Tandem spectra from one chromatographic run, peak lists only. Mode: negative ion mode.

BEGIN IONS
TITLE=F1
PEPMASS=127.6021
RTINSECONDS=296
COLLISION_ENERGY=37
55.990 96
57.050 100
END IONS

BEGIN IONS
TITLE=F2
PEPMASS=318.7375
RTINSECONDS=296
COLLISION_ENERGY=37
58.978 3
126.905 23
267.717 4
318.738 100
END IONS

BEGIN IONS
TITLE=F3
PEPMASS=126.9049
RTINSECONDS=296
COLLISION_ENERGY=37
126.905 100
END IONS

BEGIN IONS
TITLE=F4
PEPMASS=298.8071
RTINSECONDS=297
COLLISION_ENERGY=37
51.769 51
86.570 47
89.096 47
126.905 100
129.412 49
163.359 61
169.631 53
220.981 58
END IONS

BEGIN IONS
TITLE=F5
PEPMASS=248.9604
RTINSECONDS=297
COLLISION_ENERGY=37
98.949 100
112.986 6
126.905 12
END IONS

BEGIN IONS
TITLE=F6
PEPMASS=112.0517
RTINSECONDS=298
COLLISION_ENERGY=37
109.490 5
112.052 100
END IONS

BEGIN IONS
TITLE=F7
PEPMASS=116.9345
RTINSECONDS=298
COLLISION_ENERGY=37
52.937 6
73.030 36
90.010 40
99.926 7
116.935 100
END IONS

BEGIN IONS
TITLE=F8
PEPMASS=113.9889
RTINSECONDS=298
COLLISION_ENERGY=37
52.108 85
52.724 87
57.619 84
61.821 86
86.135 81
96.845 100
END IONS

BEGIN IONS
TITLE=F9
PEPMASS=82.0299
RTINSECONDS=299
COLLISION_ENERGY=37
69.154 17
72.545 34
74.562 13
76.706 16
82.030 100
END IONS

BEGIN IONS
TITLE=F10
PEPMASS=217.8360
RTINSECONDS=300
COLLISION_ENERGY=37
84.963 4
126.905 57
198.050 4
217.836 100
END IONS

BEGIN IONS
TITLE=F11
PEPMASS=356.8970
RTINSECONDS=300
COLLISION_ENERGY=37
119.697 6
126.905 100
130.300 5
244.426 6
END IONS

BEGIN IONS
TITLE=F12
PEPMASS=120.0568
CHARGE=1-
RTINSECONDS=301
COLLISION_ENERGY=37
51.275 4
54.650 5
56.214 5
62.860 4
72.350 6
72.353 5
90.157 6
99.441 4
120.057 100
END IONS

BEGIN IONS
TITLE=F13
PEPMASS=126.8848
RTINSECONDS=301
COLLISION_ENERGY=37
126.905 100
127.047 1
END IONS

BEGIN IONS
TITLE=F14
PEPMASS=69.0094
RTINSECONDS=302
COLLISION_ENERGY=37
51.007 3
53.155 3
69.010 100
END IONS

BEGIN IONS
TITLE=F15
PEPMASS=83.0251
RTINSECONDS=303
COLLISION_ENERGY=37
83.025 100
END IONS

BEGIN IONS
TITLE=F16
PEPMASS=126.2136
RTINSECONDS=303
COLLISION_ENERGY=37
63.020 67
72.541 100
END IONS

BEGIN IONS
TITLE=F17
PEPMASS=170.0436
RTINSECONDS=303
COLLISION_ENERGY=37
89.964 5
102.056 100
112.933 5
116.862 5
170.047 8
END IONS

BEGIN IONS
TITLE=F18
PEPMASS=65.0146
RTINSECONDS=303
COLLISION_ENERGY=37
64.007 7
65.014 100
END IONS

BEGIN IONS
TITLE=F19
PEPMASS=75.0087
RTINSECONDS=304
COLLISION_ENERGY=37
72.993 6
75.009 100
END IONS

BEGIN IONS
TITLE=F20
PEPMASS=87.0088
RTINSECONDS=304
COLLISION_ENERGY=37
54.295 59
62.440 44
66.867 41
72.763 59
73.335 49
76.802 45
83.063 48
87.009 100
END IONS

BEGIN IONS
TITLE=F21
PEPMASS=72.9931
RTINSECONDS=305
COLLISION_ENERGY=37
51.880 60
72.993 100
END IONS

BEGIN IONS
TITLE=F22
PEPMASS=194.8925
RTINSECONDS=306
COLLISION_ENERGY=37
126.905 100
194.892 3
END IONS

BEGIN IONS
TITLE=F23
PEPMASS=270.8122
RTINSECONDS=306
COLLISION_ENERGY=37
126.905 100
END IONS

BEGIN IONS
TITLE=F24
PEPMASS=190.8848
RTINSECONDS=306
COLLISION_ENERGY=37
79.496 3
151.466 3
174.890 23
190.885 100
END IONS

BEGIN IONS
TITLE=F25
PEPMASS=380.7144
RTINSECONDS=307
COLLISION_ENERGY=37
126.905 100
380.715 12
END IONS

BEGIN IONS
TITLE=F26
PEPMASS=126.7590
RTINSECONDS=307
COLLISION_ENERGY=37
126.905 100
END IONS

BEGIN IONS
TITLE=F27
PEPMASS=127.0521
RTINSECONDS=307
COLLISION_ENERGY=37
126.905 100
END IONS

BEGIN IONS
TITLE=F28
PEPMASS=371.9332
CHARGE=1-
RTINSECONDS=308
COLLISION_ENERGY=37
126.905 100
END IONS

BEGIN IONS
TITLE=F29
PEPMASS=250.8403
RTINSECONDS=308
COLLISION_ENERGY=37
100.946 100
126.905 12
250.841 20
END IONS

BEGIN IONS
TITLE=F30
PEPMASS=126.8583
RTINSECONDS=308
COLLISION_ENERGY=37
126.905 100
127.052 1
END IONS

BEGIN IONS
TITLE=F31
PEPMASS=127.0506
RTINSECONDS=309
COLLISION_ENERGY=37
126.905 100
END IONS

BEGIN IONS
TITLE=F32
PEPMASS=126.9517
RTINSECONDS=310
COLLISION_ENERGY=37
126.905 100
END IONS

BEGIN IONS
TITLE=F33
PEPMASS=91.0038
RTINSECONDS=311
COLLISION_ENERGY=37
50.003 100
51.932 73
87.879 63
END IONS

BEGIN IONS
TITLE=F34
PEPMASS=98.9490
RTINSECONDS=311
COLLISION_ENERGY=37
82.954 4
98.949 100
END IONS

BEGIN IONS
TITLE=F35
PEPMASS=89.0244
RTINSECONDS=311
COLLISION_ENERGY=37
62.738 7
71.350 40
89.024 100
END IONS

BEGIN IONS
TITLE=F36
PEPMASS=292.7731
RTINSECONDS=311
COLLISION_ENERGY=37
126.905 100
292.774 31
END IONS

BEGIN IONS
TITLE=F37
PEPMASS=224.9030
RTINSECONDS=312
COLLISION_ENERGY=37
126.905 100
END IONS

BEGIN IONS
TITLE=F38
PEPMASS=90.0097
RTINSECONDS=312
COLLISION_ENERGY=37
75.314 10
90.010 100
END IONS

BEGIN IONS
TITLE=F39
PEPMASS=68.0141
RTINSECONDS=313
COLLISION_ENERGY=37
50.003 92
65.998 2
68.014 100
END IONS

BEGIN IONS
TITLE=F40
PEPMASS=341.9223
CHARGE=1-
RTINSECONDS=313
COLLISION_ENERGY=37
126.905 100
134.740 2
180.292 2
END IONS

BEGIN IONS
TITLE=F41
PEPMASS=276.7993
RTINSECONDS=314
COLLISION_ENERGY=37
126.905 100
276.799 80
END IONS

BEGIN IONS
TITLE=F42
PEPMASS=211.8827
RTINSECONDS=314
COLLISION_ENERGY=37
61.988 3
92.060 2
126.905 100
211.882 7
END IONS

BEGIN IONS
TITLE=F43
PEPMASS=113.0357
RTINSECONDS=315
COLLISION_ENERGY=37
68.996 100
84.991 6
END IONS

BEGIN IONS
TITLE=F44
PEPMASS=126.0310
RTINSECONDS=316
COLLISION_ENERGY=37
50.360 18
63.762 20
72.328 36
78.333 23
83.289 19
85.757 19
93.332 21
98.288 24
121.159 21
126.031 100
END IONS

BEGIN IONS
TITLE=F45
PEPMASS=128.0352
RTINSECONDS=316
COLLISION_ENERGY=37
54.065 16
55.435 13
64.372 15
112.238 16
128.035 100
END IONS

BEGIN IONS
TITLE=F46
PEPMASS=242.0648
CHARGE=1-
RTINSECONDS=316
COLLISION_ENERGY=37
75.008 2
78.959 100
102.056 46
109.041 4
152.996 17
168.043 45
170.043 14
171.006 3
174.078 16
END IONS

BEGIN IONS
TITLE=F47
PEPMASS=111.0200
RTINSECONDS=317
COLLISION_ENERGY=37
63.849 26
64.019 32
77.145 23
83.802 23
111.020 100
END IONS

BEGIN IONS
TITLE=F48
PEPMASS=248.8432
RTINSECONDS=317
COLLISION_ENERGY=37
98.949 100
112.986 2
126.905 10
248.843 19
END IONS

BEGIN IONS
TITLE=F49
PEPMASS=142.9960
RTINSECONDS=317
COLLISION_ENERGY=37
65.196 8
65.539 8
75.009 100
116.026 20
123.660 9
125.174 9
END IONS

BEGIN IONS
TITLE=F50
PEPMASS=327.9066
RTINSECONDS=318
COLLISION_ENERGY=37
126.905 100
END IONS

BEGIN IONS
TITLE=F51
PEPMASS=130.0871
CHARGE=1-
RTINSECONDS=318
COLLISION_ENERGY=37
68.044 3
102.853 4
130.087 100
END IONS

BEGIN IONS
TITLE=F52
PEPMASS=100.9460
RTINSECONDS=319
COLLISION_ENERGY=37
57.034 1
84.951 4
100.946 100
END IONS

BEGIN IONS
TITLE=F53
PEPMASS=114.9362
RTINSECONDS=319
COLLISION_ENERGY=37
57.970 1
73.041 7
114.936 100
END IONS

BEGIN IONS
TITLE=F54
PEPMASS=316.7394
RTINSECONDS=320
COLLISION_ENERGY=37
72.388 1
112.986 5
126.905 26
316.740 100
END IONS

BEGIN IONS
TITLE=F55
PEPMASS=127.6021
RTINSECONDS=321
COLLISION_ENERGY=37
55.957 100
74.068 96
END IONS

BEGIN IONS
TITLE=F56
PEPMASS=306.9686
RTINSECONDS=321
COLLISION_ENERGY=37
61.449 21
61.568 16
80.052 21
113.603 16
126.905 100
141.691 16
247.848 22
END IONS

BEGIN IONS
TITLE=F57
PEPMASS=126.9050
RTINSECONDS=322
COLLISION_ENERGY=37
126.905 100
END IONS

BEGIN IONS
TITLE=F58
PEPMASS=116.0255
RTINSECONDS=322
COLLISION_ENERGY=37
52.453 5
58.440 4
71.186 13
71.190 14
89.015 98
114.298 4
116.025 100
END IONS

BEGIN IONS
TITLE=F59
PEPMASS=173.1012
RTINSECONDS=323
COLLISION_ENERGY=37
75.009 100
85.029 34
86.033 19
110.963 15
173.102 35
END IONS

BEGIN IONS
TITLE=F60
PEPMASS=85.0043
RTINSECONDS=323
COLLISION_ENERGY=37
57.993 8
85.004 100
END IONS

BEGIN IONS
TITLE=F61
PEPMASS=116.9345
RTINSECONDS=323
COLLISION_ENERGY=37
58.070 4
65.014 3
73.029 19
90.010 35
102.097 3
116.935 100
END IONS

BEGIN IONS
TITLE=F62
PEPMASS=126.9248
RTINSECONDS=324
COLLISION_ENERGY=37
126.905 100
END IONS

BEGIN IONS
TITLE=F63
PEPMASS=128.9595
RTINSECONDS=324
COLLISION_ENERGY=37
64.028 100
105.139 95
116.097 86
END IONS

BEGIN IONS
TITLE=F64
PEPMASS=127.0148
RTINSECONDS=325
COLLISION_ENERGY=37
126.905 100
END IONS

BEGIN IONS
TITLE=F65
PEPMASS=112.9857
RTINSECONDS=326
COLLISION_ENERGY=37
68.996 100
84.991 2
END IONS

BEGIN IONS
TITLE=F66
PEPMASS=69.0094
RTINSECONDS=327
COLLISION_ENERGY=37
51.007 4
52.806 2
69.010 100
END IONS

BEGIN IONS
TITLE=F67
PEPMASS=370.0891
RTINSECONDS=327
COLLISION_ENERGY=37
70.943 10
70.946 70
112.986 100
126.905 19
168.894 10
END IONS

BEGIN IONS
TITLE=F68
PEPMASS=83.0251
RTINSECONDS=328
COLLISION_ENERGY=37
59.190 1
71.846 2
71.850 2
73.897 1
83.025 100
END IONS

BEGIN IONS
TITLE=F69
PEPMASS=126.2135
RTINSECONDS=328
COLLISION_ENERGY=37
54.535 20
54.733 18
66.046 18
126.212 100
END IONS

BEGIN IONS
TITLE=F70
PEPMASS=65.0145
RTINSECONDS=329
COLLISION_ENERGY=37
64.007 5
65.014 100
END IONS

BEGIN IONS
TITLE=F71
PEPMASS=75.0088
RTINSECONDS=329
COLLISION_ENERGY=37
72.993 7
75.009 100
END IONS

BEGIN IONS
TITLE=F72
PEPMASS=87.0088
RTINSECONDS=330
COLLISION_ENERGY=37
51.875 100
69.255 85
END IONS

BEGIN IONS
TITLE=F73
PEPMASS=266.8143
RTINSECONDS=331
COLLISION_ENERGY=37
68.102 69
78.328 68
100.946 95
112.986 77
126.905 100
184.314 57
END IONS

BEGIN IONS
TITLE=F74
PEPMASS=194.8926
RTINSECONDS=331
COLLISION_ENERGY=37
71.993 2
126.905 100
194.892 3
END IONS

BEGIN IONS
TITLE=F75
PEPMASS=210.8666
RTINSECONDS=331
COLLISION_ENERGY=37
126.905 100
END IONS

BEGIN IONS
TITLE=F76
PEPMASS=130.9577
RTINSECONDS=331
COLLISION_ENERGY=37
61.737 81
62.449 85
73.872 92
80.487 100
END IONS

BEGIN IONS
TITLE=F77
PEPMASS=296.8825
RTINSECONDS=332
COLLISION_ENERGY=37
128.960 100
END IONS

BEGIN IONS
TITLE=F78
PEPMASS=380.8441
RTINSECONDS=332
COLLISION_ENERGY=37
126.905 71
128.960 100
END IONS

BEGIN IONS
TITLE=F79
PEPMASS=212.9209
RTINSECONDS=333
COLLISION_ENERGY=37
57.351 2
60.327 2
66.907 2
70.715 19
126.905 24
128.960 100
END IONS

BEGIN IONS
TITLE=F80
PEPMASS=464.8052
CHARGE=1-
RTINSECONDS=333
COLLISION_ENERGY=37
126.905 3
128.960 100
212.921 5
END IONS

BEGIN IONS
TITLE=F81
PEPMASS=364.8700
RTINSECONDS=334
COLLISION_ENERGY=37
112.986 100
128.959 16
END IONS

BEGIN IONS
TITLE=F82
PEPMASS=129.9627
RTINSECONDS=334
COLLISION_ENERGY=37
54.972 94
89.015 100
END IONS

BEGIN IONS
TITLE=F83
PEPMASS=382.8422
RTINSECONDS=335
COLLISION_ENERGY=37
128.960 100
130.957 33
END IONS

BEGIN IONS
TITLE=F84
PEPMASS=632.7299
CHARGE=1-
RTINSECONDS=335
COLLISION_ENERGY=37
128.960 100
212.921 9
296.882 20
END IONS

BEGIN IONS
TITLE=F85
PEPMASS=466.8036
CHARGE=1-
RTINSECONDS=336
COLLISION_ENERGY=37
128.960 100
130.957 25
214.920 2
END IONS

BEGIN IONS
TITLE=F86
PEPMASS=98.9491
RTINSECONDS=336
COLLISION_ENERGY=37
50.003 1
82.954 5
98.949 100
END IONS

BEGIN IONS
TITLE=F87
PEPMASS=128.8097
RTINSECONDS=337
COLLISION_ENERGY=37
56.883 60
66.011 73
72.157 100
72.327 61
END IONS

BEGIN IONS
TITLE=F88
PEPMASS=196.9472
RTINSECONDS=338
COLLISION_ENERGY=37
59.475 3
61.608 3
66.151 3
91.286 3
112.986 100
124.584 3
152.226 3
159.729 3
164.077 3
END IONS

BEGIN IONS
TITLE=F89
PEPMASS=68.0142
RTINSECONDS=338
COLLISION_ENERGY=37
50.003 89
65.998 3
68.014 100
END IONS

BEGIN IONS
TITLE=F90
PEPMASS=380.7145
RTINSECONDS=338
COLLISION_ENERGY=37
126.905 38
128.960 100
380.714 5
END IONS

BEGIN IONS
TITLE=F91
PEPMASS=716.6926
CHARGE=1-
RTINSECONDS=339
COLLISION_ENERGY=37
126.905 3
128.960 100
210.866 3
212.921 9
296.882 20
380.844 4
END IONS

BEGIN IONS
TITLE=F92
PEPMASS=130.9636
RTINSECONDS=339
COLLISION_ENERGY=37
79.316 93
79.804 95
90.387 100
125.820 96
END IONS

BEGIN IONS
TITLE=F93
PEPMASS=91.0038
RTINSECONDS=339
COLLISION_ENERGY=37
50.003 100
68.632 76
END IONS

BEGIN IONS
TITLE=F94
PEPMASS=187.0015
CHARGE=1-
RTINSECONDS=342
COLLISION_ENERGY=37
59.014 43
70.451 13
70.455 4
103.040 100
END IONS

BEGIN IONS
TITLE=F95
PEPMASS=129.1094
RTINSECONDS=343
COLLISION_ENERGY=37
54.746 64
72.950 100
78.280 84
83.306 62
84.321 60
END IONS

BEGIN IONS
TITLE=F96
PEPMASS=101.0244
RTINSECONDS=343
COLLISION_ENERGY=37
57.034 43
69.127 41
70.448 37
72.231 100
72.534 41
78.739 48
END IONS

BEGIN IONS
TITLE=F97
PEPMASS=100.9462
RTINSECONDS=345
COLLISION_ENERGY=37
50.448 2
50.929 2
53.737 2
54.333 1
57.175 2
67.142 1
72.752 3
75.225 1
84.951 2
100.946 100
END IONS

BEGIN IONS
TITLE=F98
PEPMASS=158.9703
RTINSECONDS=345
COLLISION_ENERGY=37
51.939 2
75.009 100
132.032 3
END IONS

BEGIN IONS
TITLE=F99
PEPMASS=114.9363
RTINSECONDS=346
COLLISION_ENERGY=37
70.023 4
73.041 6
112.063 5
114.936 100
END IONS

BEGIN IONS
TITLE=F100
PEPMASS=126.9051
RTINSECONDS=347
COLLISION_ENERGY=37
126.905 100
END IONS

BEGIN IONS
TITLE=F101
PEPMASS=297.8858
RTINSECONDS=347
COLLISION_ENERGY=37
63.455 18
68.339 17
68.454 16
74.350 19
78.261 15
110.587 16
128.959 58
129.963 100
149.639 19
232.577 17
END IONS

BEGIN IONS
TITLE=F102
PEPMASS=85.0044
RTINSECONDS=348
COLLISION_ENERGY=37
57.993 6
85.004 100
END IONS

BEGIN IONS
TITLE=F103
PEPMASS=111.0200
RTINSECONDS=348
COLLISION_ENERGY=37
105.662 54
111.020 100
END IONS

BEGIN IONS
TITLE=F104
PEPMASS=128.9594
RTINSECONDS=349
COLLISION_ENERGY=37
60.162 50
72.347 63
72.351 100
108.247 56
115.361 59
END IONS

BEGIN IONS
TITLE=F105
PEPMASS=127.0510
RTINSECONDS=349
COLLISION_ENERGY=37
126.905 100
127.049 1
END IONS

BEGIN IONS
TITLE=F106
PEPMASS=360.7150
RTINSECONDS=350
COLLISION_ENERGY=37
51.297 5
59.356 5
65.353 5
71.026 31
97.390 5
126.905 74
188.286 7
360.716 100
END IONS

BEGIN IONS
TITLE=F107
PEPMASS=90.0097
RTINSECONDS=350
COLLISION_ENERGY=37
75.073 10
79.346 11
90.010 100
END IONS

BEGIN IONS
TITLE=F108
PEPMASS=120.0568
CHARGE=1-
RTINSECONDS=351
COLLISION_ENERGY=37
65.014 4
120.057 100
END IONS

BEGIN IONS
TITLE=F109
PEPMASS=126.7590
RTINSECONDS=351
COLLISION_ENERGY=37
126.905 100
END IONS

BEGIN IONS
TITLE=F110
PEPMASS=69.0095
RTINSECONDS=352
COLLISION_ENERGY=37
59.933 3
65.695 3
69.009 100
END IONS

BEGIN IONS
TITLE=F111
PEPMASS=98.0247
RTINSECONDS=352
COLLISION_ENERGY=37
70.382 86
77.387 82
77.975 100
78.339 76
98.025 89
END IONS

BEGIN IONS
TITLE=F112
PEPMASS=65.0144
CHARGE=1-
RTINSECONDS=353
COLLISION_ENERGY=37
64.007 6
65.014 100
END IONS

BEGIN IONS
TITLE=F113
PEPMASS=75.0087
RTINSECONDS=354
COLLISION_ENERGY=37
72.993 7
75.009 100
END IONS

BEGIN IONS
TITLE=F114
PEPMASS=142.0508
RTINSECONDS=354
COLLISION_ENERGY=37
76.052 90
134.015 100
142.050 98
END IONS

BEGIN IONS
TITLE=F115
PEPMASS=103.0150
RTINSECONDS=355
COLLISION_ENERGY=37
59.014 100
END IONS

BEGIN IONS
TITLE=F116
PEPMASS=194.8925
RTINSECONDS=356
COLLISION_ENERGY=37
126.905 100
194.893 3
END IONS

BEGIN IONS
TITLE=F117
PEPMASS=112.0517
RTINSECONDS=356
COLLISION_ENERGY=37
58.163 8
94.845 9
106.803 8
112.052 100
END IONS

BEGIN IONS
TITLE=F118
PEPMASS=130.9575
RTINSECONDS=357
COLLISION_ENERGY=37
68.351 50
71.994 100
75.326 44
83.645 51
102.087 46
END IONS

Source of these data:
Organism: Mus musculus
Acquired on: Thermo Q Exactive Plus Orbitrap
Study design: Primary hepatocytes from GLS2 knockout and wild-type mice were compared after a glutamine-free period and 60 min of glutamine resupply. The aim was to find metabolite features altered by GLS2 loss and to test a retention time prediction model for identifying them.
Preparation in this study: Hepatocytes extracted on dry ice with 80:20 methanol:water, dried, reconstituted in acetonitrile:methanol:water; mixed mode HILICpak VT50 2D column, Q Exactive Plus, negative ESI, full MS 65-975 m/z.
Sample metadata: treatment: 5 mM glutamine resupply after glutamine-free medium; material: primary hepatocytes; time: 60 min after glutamine; genotype: GLS2 knockout
Dataset: GLS2KO vs WT mouse hepatocytes
